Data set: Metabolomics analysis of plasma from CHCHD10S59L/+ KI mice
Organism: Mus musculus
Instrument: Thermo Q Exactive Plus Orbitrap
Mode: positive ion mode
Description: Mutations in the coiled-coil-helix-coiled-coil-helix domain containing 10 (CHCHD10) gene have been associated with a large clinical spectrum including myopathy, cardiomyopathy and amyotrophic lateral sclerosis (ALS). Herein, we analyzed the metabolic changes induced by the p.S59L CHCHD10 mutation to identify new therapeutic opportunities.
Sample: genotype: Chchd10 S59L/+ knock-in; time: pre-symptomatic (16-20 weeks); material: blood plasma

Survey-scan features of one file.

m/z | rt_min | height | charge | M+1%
226.105 | 9.50 | 5.2e5 | - | -
122.097 | 9.50 | 1.6e6 | - | -
83.061 | 9.51 | 1.1e6 | - | -
195.123 | 9.51 | 3.6e5 | - | -
150.128 | 9.52 | 3.4e5 | - | -
308.092 | 9.52 | 1.9e6 | 1 | 13
116.035 | 9.52 | 5.3e5 | - | -
558.297 | 9.53 | 8.8e5 | 1 | 37
176.129 | 9.53 | 8.0e5 | - | -
572.372 | 9.53 | 7.4e5 | 1 | 51
498.163 | 9.53 | 4.6e5 | - | -
278.124 | 9.53 | 3.8e5 | - | -
490.818 | 9.53 | 3.6e5 | - | -
316.188 | 9.53 | 1.3e6 | - | -
87.056 | 9.53 | 1.2e6 | - | -
542.323 | 9.53 | 1.2e6 | 1 | 37
508.341 | 9.53 | 7.9e5 | 1 | 31
502.328 | 9.53 | 5.0e5 | - | -
497.160 | 9.55 | 1.9e6 | - | -
223.052 | 9.55 | 5.3e5 | - | -
106.087 | 9.55 | 1.3e6 | - | -
571.349 | 9.55 | 5.8e5 | - | -
125.000 | 9.56 | 1.3e6 | - | -
185.077 | 9.56 | 4.4e5 | - | -
590.323 | 9.57 | 1.3e6 | 1 | 33
606.297 | 9.57 | 8.0e5 | 1 | 37
478.330 | 9.58 | 7.0e5 | 1 | 41
496.633 | 9.58 | 3.6e5 | 1 | 29
699.411 | 9.59 | 1.4e6 | 1 | 48
217.130 | 9.59 | 1.3e6 | - | -
110.028 | 9.59 | 9.3e5 | - | -
669.458 | 9.59 | 3.6e5 | - | -
628.414 | 9.61 | 2.2e6 | 1 | 22
571.361 | 9.61 | 1.1e6 | - | -
536.373 | 9.61 | 1.1e6 | 1 | 33
104.108 | 9.62 | 1.4e6 | - | -
276.145 | 9.62 | 1.1e6 | 1 | 13
733.478 | 9.62 | 3.4e5 | 1 | 59
679.443 | 9.63 | 6.0e5 | 1 | 36
154.059 | 9.65 | 1.4e6 | - | -
136.048 | 9.65 | 8.6e5 | - | -
566.323 | 9.65 | 8.0e5 | - | -
524.056 | 9.65 | 6.2e5 | 1 | 36
582.299 | 9.65 | 5.8e5 | - | -
625.395 | 9.65 | 4.6e5 | - | -
524.678 | 9.65 | 3.8e5 | - | -
58.555 | 9.65 | 3.7e5 | - | -
677.428 | 9.66 | 2.0e6 | 1 | 34
506.361 | 9.66 | 1.4e6 | - | -
863.076 | 9.66 | 7.2e5 | 2 | 59
536.858 | 9.66 | 3.5e5 | - | -
339.210 | 9.67 | 4.1e5 | 2 | 60
535.357 | 9.67 | 2.0e6 | 2 | 64
106.087 | 9.67 | 1.4e6 | - | -
303.193 | 9.67 | 6.1e5 | 2 | 61
666.427 | 9.67 | 1.1e6 | 2 | 66
507.364 | 9.67 | 4.7e5 | - | -
524.697 | 9.67 | 3.8e5 | - | -
808.487 | 9.67 | 3.5e5 | - | -
592.347 | 9.68 | 1.9e6 | 1 | 34
600.891 | 9.68 | 9.1e5 | 2 | 64
200.052 | 9.68 | 6.0e5 | - | -
147.077 | 9.68 | 2.3e6 | - | -
665.419 | 9.68 | 4.7e5 | 2 | 63
157.097 | 9.68 | 4.4e5 | - | -
861.566 | 9.68 | 4.1e5 | 2 | 109
82.015 | 9.68 | 3.4e5 | - | -
170.033 | 9.69 | 1.0e6 | - | -
568.362 | 9.69 | 8.7e5 | 1 | 30
599.883 | 9.69 | 7.0e5 | 2 | 55
534.345 | 9.69 | 1.8e6 | 2 | 58
95.061 | 9.69 | 4.4e5 | - | -
584.314 | 9.69 | 3.8e5 | - | -
796.030 | 9.70 | 4.6e5 | 2 | 70
598.876 | 9.70 | 3.6e5 | 2 | 95
482.325 | 9.70 | 8.8e5 | - | -
123.041 | 9.70 | 6.3e5 | 1 | 13
130.017 | 9.70 | 5.2e5 | - | -
152.036 | 9.71 | 2.1e6 | 1 | 12
192.062 | 9.71 | 2.2e6 | - | -
141.066 | 9.71 | 2.2e6 | - | -
795.523 | 9.71 | 6.7e5 | - | -
265.016 | 9.71 | 5.5e5 | - | -
112.007 | 9.71 | 5.1e5 | - | -
203.007 | 9.71 | 5.0e5 | - | -
279.102 | 9.71 | 4.4e5 | - | -
302.185 | 9.71 | 3.8e5 | - | -
504.345 | 9.72 | 9.3e5 | 1 | 33
84.045 | 9.72 | 7.5e5 | - | -
242.000 | 9.72 | 4.6e5 | - | -
129.020 | 9.72 | 4.5e5 | - | -
281.672 | 9.72 | 3.8e5 | - | -
169.046 | 9.72 | 1.9e6 | - | -
794.018 | 9.72 | 9.7e5 | - | -
544.830 | 9.72 | 5.2e5 | - | -
148.080 | 9.72 | 4.3e5 | - | -
116.071 | 9.73 | 2.6e6 | - | -
795.021 | 9.73 | 8.7e5 | - | -
105.075 | 9.73 | 5.0e5 | - | -
522.671 | 9.73 | 4.9e5 | 1 | 33
111.010 | 9.73 | 4.8e5 | - | -
621.273 | 9.73 | 4.6e5 | 1 | 40
290.677 | 9.73 | 4.2e5 | - | -
194.060 | 9.73 | 3.8e5 | - | -
549.315 | 9.73 | 3.6e5 | 2 | 36
522.033 | 9.73 | 3.6e5 | 1 | 30
794.519 | 9.74 | 1.3e6 | - | -
497.160 | 9.74 | 9.7e5 | - | -
287.110 | 9.74 | 8.1e5 | - | -
267.023 | 9.75 | 3.9e5 | - | -
527.340 | 9.75 | 3.5e5 | 2 | 91
345.701 | 9.76 | 6.3e5 | 2 | 49
156.102 | 9.76 | 4.9e5 | - | -
538.424 | 9.76 | 8.6e5 | 1 | 29
548.312 | 9.76 | 7.2e5 | - | -
690.397 | 9.76 | 4.8e5 | 1 | 55
532.335 | 9.77 | 1.1e6 | 2 | 55
525.376 | 9.77 | 4.8e5 | - | -
319.151 | 9.77 | 9.1e5 | 1 | 14
337.098 | 9.78 | 4.9e5 | - | -
413.093 | 9.78 | 4.3e5 | 1 | 19
185.033 | 9.79 | 1.5e6 | - | -
152.032 | 9.79 | 5.4e5 | - | -
151.048 | 9.79 | 5.9e5 | - | -
104.107 | 9.80 | 2.6e6 | - | -
316.118 | 9.80 | 6.0e5 | - | -
346.058 | 9.80 | 3.8e5 | - | -
652.414 | 9.80 | 3.7e5 | - | -
83.061 | 9.80 | 1.3e6 | - | -
524.372 | 9.80 | 9.5e5 | - | -
317.113 | 9.80 | 4.8e5 | - | -
271.659 | 9.80 | 4.5e5 | - | -
347.066 | 9.80 | 3.8e5 | - | -
688.381 | 9.80 | 1.8e6 | 1 | 40
131.047 | 9.80 | 3.4e5 | - | -
790.993 | 9.81 | 1.6e6 | 2 | 99
651.411 | 9.81 | 1.1e6 | - | -
344.694 | 9.81 | 1.6e6 | 2 | 44
570.342 | 9.81 | 1.2e6 | - | -
566.313 | 9.81 | 5.4e5 | - | -
615.352 | 9.81 | 4.1e5 | 2 | 72
588.317 | 9.82 | 1.2e6 | - | -
148.074 | 9.82 | 1.2e6 | - | -
779.996 | 9.82 | 1.2e6 | 2 | 48
468.310 | 9.82 | 1.1e6 | 1 | 15
520.024 | 9.82 | 7.4e5 | 1 | 34
102.056 | 9.82 | 7.3e5 | - | -
520.647 | 9.82 | 7.2e5 | 1 | 31
210.073 | 9.82 | 5.9e5 | - | -
719.321 | 9.82 | 3.9e5 | - | -
502.330 | 9.82 | 1.3e6 | 1 | 33
132.054 | 9.82 | 5.3e5 | - | -
520.827 | 9.83 | 7.3e5 | - | -
428.713 | 9.83 | 4.8e5 | - | -
242.023 | 9.83 | 3.7e5 | - | -
143.082 | 9.83 | 2.1e6 | - | -
589.319 | 9.83 | 5.1e5 | - | -
217.049 | 9.83 | 5.0e5 | - | -
230.096 | 9.83 | 4.0e5 | - | -
778.993 | 9.84 | 1.8e6 | 2 | 85
509.345 | 9.84 | 1.5e6 | - | -
61.041 | 9.84 | 6.3e5 | - | -
420.287 | 9.84 | 5.5e5 | - | -
571.344 | 9.84 | 5.1e5 | - | -
316.224 | 9.84 | 4.3e5 | - | -
98.985 | 9.84 | 1.0e6 | - | -
766.993 | 9.84 | 2.4e6 | 2 | 90
664.380 | 9.84 | 1.0e6 | 1 | 62
627.411 | 9.84 | 7.6e5 | - | -
740.785 | 9.85 | 4.3e5 | - | -
591.850 | 9.85 | 3.4e5 | - | -
192.069 | 9.86 | 4.9e5 | - | -
770.968 | 9.86 | 7.7e5 | 2 | 56
332.693 | 9.87 | 1.6e6 | 2 | 45
756.997 | 9.87 | 4.5e5 | - | -
185.077 | 9.87 | 4.0e5 | - | -
289.177 | 9.87 | 9.4e5 | - | -
740.749 | 9.87 | 5.1e5 | - | -
803.981 | 9.87 | 4.8e5 | 2 | 100
478.329 | 9.88 | 2.5e6 | 1 | 39
125.000 | 9.88 | 1.6e6 | - | -
595.258 | 9.88 | 9.3e5 | 1 | 59
522.798 | 9.88 | 8.5e5 | - | -
496.644 | 9.88 | 8.4e5 | - | -
591.349 | 9.88 | 5.3e5 | 1 | 45
192.139 | 9.88 | 3.8e5 | - | -
518.814 | 9.88 | 3.5e5 | - | -
496.049 | 9.88 | 1.8e6 | 1 | 25
98.985 | 9.88 | 1.3e6 | - | -
523.299 | 9.88 | 1.2e6 | 2 | 58
496.623 | 9.88 | 1.0e6 | 1 | 28
58.065 | 9.88 | 5.0e5 | - | -
149.024 | 9.88 | 4.6e5 | - | -
110.009 | 9.89 | 2.1e6 | - | -
128.020 | 9.90 | 1.7e6 | - | -
132.102 | 9.91 | 1.6e6 | - | -
753.985 | 9.91 | 4.7e5 | 2 | 47
185.033 | 9.91 | 3.7e5 | - | -
158.154 | 9.92 | 3.9e5 | - | -
568.326 | 9.92 | 1.7e6 | 1 | 28
506.317 | 9.92 | 5.1e5 | 2 | 66
200.092 | 9.93 | 1.2e6 | 1 | 10
279.171 | 9.93 | 1.4e6 | 1 | 18
287.111 | 9.93 | 9.8e5 | - | -
72.082 | 9.93 | 6.2e5 | - | -
522.358 | 9.93 | 5.0e5 | - | -
582.304 | 9.94 | 3.5e5 | 1 | 30
516.307 | 9.95 | 2.2e6 | 1 | 31
510.393 | 9.95 | 2.2e6 | 1 | 31
532.281 | 9.95 | 2.1e6 | 1 | 26
159.113 | 9.95 | 9.7e5 | - | -
74.097 | 9.95 | 7.1e5 | - | -
319.151 | 9.97 | 8.1e5 | 1 | 16
161.092 | 9.97 | 4.5e5 | - | -
584.336 | 9.97 | 8.1e5 | 1 | 43
159.077 | 9.97 | 3.4e5 | - | -
175.108 | 9.98 | 5.8e5 | - | -
90.056 | 9.98 | 3.5e5 | - | -
152.071 | 9.99 | 5.4e5 | - | -
189.124 | 9.99 | 6.6e5 | - | -
316.224 | 10.00 | 8.3e5 | - | -
141.066 | 10.00 | 6.9e5 | - | -
72.082 | 10.01 | 6.5e5 | - | -
106.087 | 10.01 | 1.6e6 | - | -
170.118 | 10.01 | 7.5e5 | 1 | 12
88.076 | 10.01 | 1.6e6 | - | -
128.071 | 10.03 | 1.6e6 | - | -
114.067 | 10.03 | 8.1e5 | - | -
189.087 | 10.03 | 5.6e5 | - | -
173.092 | 10.03 | 5.3e5 | 1 | 10
111.056 | 10.03 | 5.0e5 | - | -
74.097 | 10.04 | 8.3e5 | - | -
203.103 | 10.04 | 3.6e5 | - | -
540.367 | 10.04 | 1.3e6 | 1 | 30
144.982 | 10.05 | 6.3e5 | - | -
708.447 | 10.05 | 4.6e5 | 1 | 44
534.320 | 10.07 | 2.0e6 | 1 | 30
122.097 | 10.07 | 1.8e6 | - | -
176.165 | 10.07 | 1.4e6 | 1 | 11
325.188 | 10.07 | 5.4e5 | - | -
127.051 | 10.07 | 8.1e5 | - | -
245.161 | 10.07 | 5.0e5 | - | -
59.073 | 10.08 | 8.4e5 | - | -
83.061 | 10.08 | 1.2e6 | - | -
60.081 | 10.08 | 6.2e5 | - | -
124.087 | 10.08 | 3.7e5 | - | -
582.321 | 10.09 | 7.1e5 | - | -
558.320 | 10.09 | 6.1e5 | - | -
560.336 | 10.10 | 1.1e6 | - | -
103.040 | 10.10 | 2.5e6 | - | -
184.095 | 10.10 | 6.9e5 | - | -
131.090 | 10.10 | 6.2e5 | - | -
136.022 | 10.10 | 3.5e5 | - | -
175.108 | 10.11 | 1.5e6 | - | -
60.081 | 10.11 | 1.1e6 | - | -
184.986 | 10.11 | 7.5e5 | - | -
162.382 | 10.11 | 5.5e5 | - | -
165.120 | 10.11 | 9.7e5 | - | -
139.988 | 10.11 | 8.1e5 | - | -
85.029 | 10.11 | 6.5e5 | - | -
132.066 | 10.11 | 4.9e5 | - | -
294.688 | 10.11 | 4.1e5 | - | -
166.086 | 10.12 | 7.0e5 | - | -
161.846 | 10.12 | 3.7e5 | - | -
561.340 | 10.12 | 3.4e5 | - | -
538.352 | 10.12 | 1.4e6 | - | -
61.040 | 10.12 | 7.3e5 | - | -
147.085 | 10.12 | 6.0e5 | - | -
159.969 | 10.12 | 3.4e5 | - | -
118.121 | 10.13 | 1.8e6 | - | -
112.076 | 10.13 | 7.6e5 | - | -
740.786 | 10.13 | 4.7e5 | - | -
118.188 | 10.13 | 3.5e5 | - | -
106.087 | 10.13 | 1.8e6 | - | -
299.161 | 10.13 | 1.1e6 | - | -
236.163 | 10.13 | 3.5e5 | - | -
162.056 | 10.14 | 1.2e6 | - | -
128.951 | 10.14 | 4.2e5 | - | -
89.833 | 10.14 | 3.6e5 | - | -
320.227 | 10.15 | 1.0e6 | - | -
391.285 | 10.15 | 4.2e5 | - | -
159.115 | 10.15 | 7.1e5 | - | -
114.092 | 10.15 | 6.4e5 | - | -
120.102 | 10.15 | 4.9e5 | - | -
196.074 | 10.16 | 5.5e5 | - | -
539.355 | 10.16 | 5.4e5 | - | -
297.179 | 10.16 | 1.9e6 | - | -
86.061 | 10.16 | 6.3e5 | - | -
150.128 | 10.16 | 4.3e5 | - | -
255.134 | 10.17 | 2.4e6 | 1 | 14
273.122 | 10.17 | 2.0e6 | - | -
313.153 | 10.17 | 3.6e5 | - | -
59.074 | 10.17 | 1.9e6 | - | -
276.200 | 10.17 | 1.3e6 | - | -
315.229 | 10.17 | 8.0e5 | - | -
160.125 | 10.17 | 5.4e5 | - | -
122.097 | 10.17 | 2.4e6 | - | -
348.071 | 10.17 | 2.3e6 | - | -
180.100 | 10.17 | 5.8e5 | - | -
136.112 | 10.17 | 5.7e5 | - | -
60.045 | 10.17 | 5.7e5 | - | -
317.255 | 10.17 | 4.2e5 | - | -
277.117 | 10.17 | 4.0e5 | - | -
176.140 | 10.18 | 3.8e5 | - | -
177.095 | 10.18 | 3.5e5 | - | -
164.120 | 10.18 | 4.2e5 | - | -
184.072 | 10.19 | 7.8e5 | - | -
121.094 | 10.19 | 4.5e5 | - | -
102.055 | 10.19 | 4.0e5 | - | -
195.123 | 10.19 | 3.4e5 | - | -
132.066 | 10.19 | 3.4e5 | - | -
118.121 | 10.21 | 1.5e6 | - | -
74.097 | 10.21 | 8.2e5 | - | -
560.336 | 10.21 | 8.0e5 | - | -
262.129 | 10.21 | 7.0e5 | - | -
160.134 | 10.21 | 4.2e5 | - | -
59.074 | 10.22 | 6.3e5 | - | -
164.117 | 10.23 | 8.3e5 | - | -
558.320 | 10.24 | 6.4e5 | - | -
279.171 | 10.24 | 6.3e5 | - | -
664.384 | 10.24 | 5.3e5 | 1 | 45
174.113 | 10.24 | 8.5e5 | - | -
191.103 | 10.25 | 5.3e5 | - | -
152.071 | 10.25 | 1.5e6 | 1 | 9
512.336 | 10.27 | 2.1e6 | 1 | 26
537.339 | 10.27 | 2.1e6 | - | -
132.077 | 10.27 | 1.8e6 | - | -
333.087 | 10.28 | 3.6e5 | - | -
176.128 | 10.28 | 1.5e6 | 1 | 8
173.129 | 10.28 | 4.9e5 | - | -
74.097 | 10.29 | 8.8e5 | - | -
267.664 | 10.31 | 2.3e6 | 2 | 32
213.124 | 10.31 | 1.2e6 | - | -
189.124 | 10.31 | 2.1e6 | - | -
187.108 | 10.31 | 5.7e5 | - | -
74.097 | 10.31 | 8.3e5 | - | -
540.367 | 10.31 | 5.8e5 | 1 | 33
130.050 | 10.31 | 5.1e5 | - | -
106.087 | 10.32 | 1.5e6 | - | -
141.066 | 10.32 | 1.2e6 | - | -
58.066 | 10.32 | 9.0e5 | - | -
166.084 | 10.34 | 2.1e6 | - | -
58.066 | 10.34 | 1.1e6 | - | -
106.087 | 10.34 | 1.5e6 | - | -
288.201 | 10.34 | 4.0e5 | - | -
261.181 | 10.34 | 3.7e5 | - | -
518.325 | 10.35 | 1.5e6 | - | -
83.061 | 10.35 | 1.2e6 | - | -
61.041 | 10.35 | 5.8e5 | - | -
224.627 | 10.35 | 3.5e5 | - | -
84.081 | 10.35 | 1.2e6 | - | -
102.056 | 10.35 | 4.7e5 | - | -
182.058 | 10.35 | 1.4e6 | - | -
267.135 | 10.35 | 1.0e6 | - | -
547.387 | 10.35 | 5.5e5 | 1 | 35
145.099 | 10.36 | 2.4e6 | - | -
287.197 | 10.36 | 2.0e6 | - | -
519.329 | 10.36 | 5.0e5 | - | -
188.103 | 10.36 | 4.7e5 | - | -
259.666 | 10.36 | 1.0e6 | 2 | 39
148.061 | 10.36 | 9.6e5 | - | -
551.171 | 10.37 | 3.6e5 | - | -
144.121 | 10.38 | 1.8e6 | 1 | 14
144.149 | 10.39 | 6.6e5 | - | -
61.041 | 10.39 | 5.5e5 | - | -
112.007 | 10.39 | 3.5e5 | - | -
111.010 | 10.39 | 3.5e5 | - | -
511.324 | 10.40 | 6.5e5 | - | -
144.058 | 10.40 | 5.2e5 | - | -
512.337 | 10.40 | 4.9e5 | 1 | 41
600.331 | 10.40 | 4.1e5 | - | -
106.087 | 10.41 | 1.6e6 | - | -
319.151 | 10.41 | 6.0e5 | - | -
572.298 | 10.41 | 5.4e5 | - | -
342.140 | 10.41 | 3.4e5 | - | -
198.088 | 10.41 | 2.4e6 | 1 | 9
83.061 | 10.41 | 1.1e6 | - | -
110.072 | 10.41 | 3.8e5 | - | -
61.041 | 10.42 | 5.3e5 | - | -
286.646 | 10.42 | 5.0e5 | 2 | 48
110.009 | 10.43 | 2.2e6 | - | -
510.320 | 10.44 | 2.3e6 | - | -
538.353 | 10.44 | 1.3e6 | 1 | 37
61.041 | 10.44 | 5.3e5 | - | -
508.305 | 10.45 | 5.1e5 | - | -
61.041 | 10.47 | 4.8e5 | - | -
566.310 | 10.47 | 3.6e5 | - | -
86.061 | 10.48 | 5.7e5 | - | -
152.071 | 10.49 | 7.3e5 | 1 | 9
191.103 | 10.50 | 1.3e6 | - | -
112.076 | 10.50 | 1.3e6 | 1 | 8
576.331 | 10.51 | 5.2e5 | - | -
114.067 | 10.51 | 5.2e5 | - | -
72.045 | 10.51 | 4.9e5 | - | -
650.368 | 10.52 | 7.8e5 | 1 | 42
219.098 | 10.52 | 6.4e5 | - | -
162.096 | 10.52 | 4.5e5 | 1 | 19
72.082 | 10.52 | 5.8e5 | - | -
61.041 | 10.54 | 5.5e5 | - | -
112.007 | 10.54 | 3.6e5 | - | -
